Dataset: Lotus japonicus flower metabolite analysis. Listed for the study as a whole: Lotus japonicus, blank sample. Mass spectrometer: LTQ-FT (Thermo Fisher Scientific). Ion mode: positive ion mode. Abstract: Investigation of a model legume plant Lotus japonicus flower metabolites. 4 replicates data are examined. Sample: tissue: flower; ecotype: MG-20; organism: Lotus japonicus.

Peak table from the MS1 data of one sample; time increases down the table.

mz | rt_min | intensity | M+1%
280.993 | 5.08 | 3.4e5 | -
265.016 | 5.08 | 1.6e5 | -
296.971 | 5.08 | 1.2e5 | -
294.264 | 5.08 | 1.2e5 | -
257.977 | 5.13 | 6.7e4 | -
317.181 | 5.18 | 1.4e5 | -
257.977 | 5.33 | 7.8e4 | -
266.233 | 5.42 | 1.6e5 | -
342.140 | 5.43 | 2.0e5 | 13
249.206 | 5.43 | 8.0e4 | -
294.264 | 5.44 | 4.2e5 | 15
252.217 | 5.48 | 8.1e4 | -
207.157 | 5.49 | 7.0e4 | -
374.809 | 5.60 | 1.0e5 | -
458.771 | 5.60 | 7.6e4 | -
287.162 | 5.61 | 4.0e5 | -
290.848 | 5.62 | 1.6e5 | -
206.886 | 5.62 | 1.1e5 | -
342.819 | 5.69 | 1.1e5 | -
258.858 | 5.69 | 8.7e4 | -
208.885 | 5.74 | 9.3e4 | -
206.886 | 5.74 | 1.2e5 | -
280.819 | 5.75 | 8.3e4 | -
280.819 | 5.80 | 1.2e5 | -
282.818 | 5.81 | 1.3e5 | -
206.886 | 5.82 | 1.2e5 | -
364.781 | 5.82 | 9.1e4 | -
292.934 | 5.85 | 7.2e4 | -
378.983 | 5.88 | 2.0e5 | -
511.038 | 5.88 | 9.0e4 | -
341.027 | 5.90 | 3.0e5 | 8
303.071 | 5.91 | 1.3e5 | -
265.115 | 5.92 | 2.5e5 | 10
399.145 | 5.96 | 2.6e5 | 16
279.130 | 5.98 | 8.1e4 | -
293.146 | 5.99 | 2.2e5 | -
294.264 | 6.02 | 2.0e5 | 16
294.149 | 6.03 | 1.4e5 | -
249.002 | 6.07 | 1.5e5 | -
300.129 | 6.07 | 8.8e4 | -
